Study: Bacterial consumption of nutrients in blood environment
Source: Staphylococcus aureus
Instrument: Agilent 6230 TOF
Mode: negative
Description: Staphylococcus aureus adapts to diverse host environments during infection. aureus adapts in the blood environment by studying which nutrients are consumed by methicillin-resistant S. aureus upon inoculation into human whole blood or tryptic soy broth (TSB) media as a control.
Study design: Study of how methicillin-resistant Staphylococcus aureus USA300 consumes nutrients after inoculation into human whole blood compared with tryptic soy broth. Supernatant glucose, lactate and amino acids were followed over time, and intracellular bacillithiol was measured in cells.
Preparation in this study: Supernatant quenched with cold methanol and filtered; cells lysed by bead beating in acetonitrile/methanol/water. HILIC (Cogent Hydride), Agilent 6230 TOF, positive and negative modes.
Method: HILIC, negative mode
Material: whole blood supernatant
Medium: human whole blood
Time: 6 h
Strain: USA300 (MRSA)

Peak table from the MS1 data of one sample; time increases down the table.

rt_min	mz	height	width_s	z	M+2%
17.87	1037.999	9.4e3	16	-	-
17.87	113.597	6.6e3	7	-	-
17.87	544.837	6.5e3	50	-	-
17.87	514.853	6.0e3	61	-	-
17.88	338.902	7.9e3	56	-	-
17.88	252.937	7.1e3	22	-	-
17.90	444.889	6.6e3	8	-	-
17.90	456.871	6.2e3	49	-	-
17.92	196.953	1.1e4	23	-	-
17.92	582.836	6.2e3	36	-	-
17.92	448.861	6.0e3	117	-	-
17.93	398.903	8.3e3	153	-	-
17.97	206.958	7.7e3	82	-	-
17.97	550.852	6.6e3	7	-	-
17.97	446.874	6.2e3	12	-	-
18.00	532.832	7.5e3	84	-	-
18.00	466.875	7.1e3	53	-	-
18.00	506.862	7.0e3	32	-	-
18.00	326.905	6.3e3	67	-	-
18.03	231.956	6.7e3	7	-	-
18.03	235.032	6.5e3	177	-	-
18.05	258.921	8.6e3	14	-	-
18.05	460.868	8.1e3	38	-	-
18.07	211.957	9.3e3	11	-	-
18.08	281.005	8.9e3	9	-	-
18.08	175.965	7.8e3	43	-	-
18.08	360.881	7.1e3	9	-	-
18.08	436.874	6.5e3	16	-	-
18.12	322.918	7.5e3	10	-	-
18.13	1038.009	9.3e3	6	-	-
18.13	522.831	8.3e3	36	-	-
18.13	312.908	7.9e3	54	-	-
18.13	338.899	6.9e3	29	-	-
18.13	452.855	6.1e3	23	-	-
18.15	289.942	8.7e3	62	-	-
18.17	155.005	3.5e4	105	-	-
18.17	90.132	1.5e4	6	-	-
18.17	290.935	1.1e4	62	-	-
18.17	528.842	6.4e3	27	-	-
18.17	538.825	6.2e3	24	-	-
18.18	209.957	1.5e4	7	-	-
18.18	656.873	7.5e3	7	-	-
18.18	490.871	7.4e3	43	-	-
18.20	446.882	6.7e3	32	-	-
18.23	352.915	7.3e3	20	-	-
18.25	211.962	9.1e3	10	-	-
18.25	190.931	8.0e3	22	-	-
18.25	454.856	6.0e3	32	-	-
18.27	374.905	7.1e3	49	-	-
18.28	362.931	8.4e3	12	-	-
18.28	506.865	7.8e3	25	-	-
18.32	128.971	1.5e4	44	-	-
18.32	276.923	6.4e3	31	-	-
18.32	474.876	6.1e3	12	-	-
18.33	294.894	6.7e3	7	-	-
18.33	530.822	6.5e3	7	-	-
18.33	532.829	6.5e3	14	-	-
18.35	274.947	1.3e4	48	-	-
18.35	1037.986	8.2e3	14	-	-
18.35	524.830	6.0e3	50	-	-
18.37	209.957	1.8e4	14	-	-
18.37	436.880	6.9e3	19	-	-
18.37	326.907	6.3e3	5	-	-
18.37	252.936	6.1e3	10	-	-
18.38	438.879	9.7e3	121	-	-
18.38	452.859	7.4e3	42	-	-
18.38	221.957	6.2e3	90	-	-
18.40	190.933	6.0e3	8	-	-
18.42	205.961	8.3e3	52	-	-
18.43	530.829	6.0e3	121	-	-
18.45	322.921	7.9e3	38	-	-
18.45	354.916	7.6e3	15	-	-
18.45	444.885	7.4e3	43	-	-
18.45	498.845	6.6e3	7	-	-
18.47	111.856	1.4e4	8	-	-
18.47	281.940	9.4e3	396	-	-
18.47	281.006	9.1e3	22	-	-
18.47	312.908	7.9e3	71	-	-
18.47	175.967	7.0e3	11	-	-
18.47	959.996	6.2e3	149	-	-
18.48	318.927	6.2e3	39	-	-
18.50	352.917	8.0e3	13	-	-
18.52	354.923	8.5e3	30	-	-
18.53	211.952	7.5e3	11	-	-
18.53	190.930	7.4e3	34	-	-
18.53	289.940	7.2e3	13	-	-
18.53	464.848	6.9e3	43	-	-
18.55	212.958	1.2e4	37	-	-
18.55	454.862	6.6e3	8	-	-
18.57	198.964	1.0e4	251	-	-
18.57	231.954	6.7e3	47	-	-
18.57	470.860	6.2e3	10	-	-
18.58	206.958	6.0e3	19	-	-
18.60	500.851	6.3e3	58	-	-
18.62	90.133	1.5e4	6	-	-
18.62	432.869	8.7e3	137	-	-
18.62	470.867	6.4e3	100	-	-
18.62	538.824	6.2e3	20	-	-
18.63	196.951	1.1e4	94	-	-
18.63	352.912	7.4e3	15	-	-
18.65	1038.002	9.5e3	11	-	-
18.65	236.948	7.2e3	40	-	-
18.65	456.875	6.4e3	26	-	-
18.67	550.861	9.6e3	74	-	-
18.67	444.891	7.1e3	6	-	-
18.67	446.875	6.6e3	41	-	-
18.67	544.834	6.4e3	21	-	-
18.68	388.883	8.2e3	13	-	-
18.70	111.862	1.3e4	14	-	-
18.70	360.888	6.5e3	36	-	-
18.70	396.905	6.1e3	18	-	-
18.72	128.972	1.4e4	22	-	-
18.72	290.939	9.5e3	8	-	-
18.72	258.921	8.4e3	33	-	-
18.73	362.887	1.3e4	11	-	-
18.73	444.880	6.6e3	9	-	-
18.75	90.131	1.5e4	11	-	-
18.75	276.923	7.0e3	12	-	-
18.75	312.905	6.6e3	10	-	-
18.75	486.862	6.0e3	11	-	-
18.75	514.856	6.0e3	11	-	-
18.78	506.859	7.6e3	10	-	-
18.78	486.868	7.0e3	65	-	-
18.80	528.845	6.4e3	24	-	-
18.82	356.914	1.0e4	114	-	-
18.82	482.866	6.9e3	13	-	-
18.82	338.902	6.5e3	44	-	-
18.82	424.894	5.9e3	5	-	-
18.83	444.886	7.3e3	14	-	-
18.83	532.832	6.9e3	37	-	-
18.85	111.865	1.2e4	7	-	-
18.87	484.873	6.6e3	31	-	-
18.87	474.873	6.3e3	7	-	-
18.88	524.833	6.0e3	25	-	-
18.90	362.881	1.5e4	80	-	-
18.90	470.868	6.1e3	40	-	-
18.93	346.908	1.1e4	43	-	-
18.93	240.932	1.0e4	19	-	-
18.93	206.956	6.3e3	16	-	-
18.93	216.021	6.1e3	117	-	-
18.95	276.925	6.5e3	23	-	-
18.95	490.866	6.3e3	16	-	-
18.95	532.838	6.2e3	9	-	-
18.95	317.940	6.2e3	52	-	-
18.95	482.854	5.9e3	12	-	-
18.97	452.857	6.6e3	24	-	-
18.97	190.935	6.3e3	8	-	-
18.97	335.925	5.9e3	8	-	-
18.98	308.923	8.1e3	41	-	-
19.00	354.922	7.7e3	24	-	-
19.00	231.955	6.2e3	21	-	-
19.00	122.975	6.1e3	172	-	-
19.02	446.880	7.2e3	27	-	-
19.07	352.910	5.9e3	6	-	-
19.08	212.954	1.1e4	6	-	-
19.10	1037.999	9.2e3	12	-	-
19.12	232.924	2.7e4	276	-	-
19.12	281.006	9.1e3	20	-	-
19.12	322.920	7.8e3	18	-	-
19.12	252.935	6.2e3	19	-	-
19.12	532.835	5.9e3	4	-	-
19.13	258.920	8.9e3	20	-	-
19.15	294.892	7.7e3	6	-	-
19.15	400.898	6.0e3	44	-	-
19.17	460.866	8.3e3	67	-	-
19.17	294.947	7.9e3	6	-	-
19.17	398.899	7.2e3	14	-	-
19.17	524.831	5.9e3	4	-	-
19.18	211.957	8.7e3	10	-	-
19.22	209.959	1.8e4	35	-	-
19.22	362.887	1.5e4	13	-	-
19.22	175.964	8.3e3	53	-	-
19.22	490.871	7.1e3	13	-	-
19.23	290.934	1.0e4	37	-	-
19.23	528.843	6.6e3	13	-	-
19.25	111.858	1.3e4	17	-	-
19.27	472.889	1.0e4	159	-	-
19.27	424.888	6.5e3	42	-	-
19.27	318.929	5.9e3	19	-	-
19.28	506.869	8.0e3	27	-	-
19.28	221.956	6.9e3	33	-	-
19.28	360.885	6.3e3	50	-	-
19.30	444.890	7.4e3	27	-	-
19.32	190.931	7.6e3	42	-	-
19.32	500.851	7.0e3	76	-	-
19.32	484.871	6.7e3	29	-	-
19.33	474.876	6.6e3	19	-	-
19.33	498.843	6.0e3	10	-	-
19.35	128.973	1.3e4	26	-	-
19.35	212.959	1.2e4	14	-	-
19.35	234.918	9.5e3	63	-	-
19.35	432.873	7.4e3	7	-	-
19.35	452.857	7.3e3	21	-	-
19.35	524.830	5.9e3	19	-	-
19.37	209.954	1.7e4	7	-	-
19.37	281.006	1.0e4	21	-	-
19.37	276.922	7.2e3	11	-	-
19.38	438.880	9.8e3	183	-	-
19.40	356.915	9.3e3	15	-	-
19.40	550.860	8.7e3	45	-	-
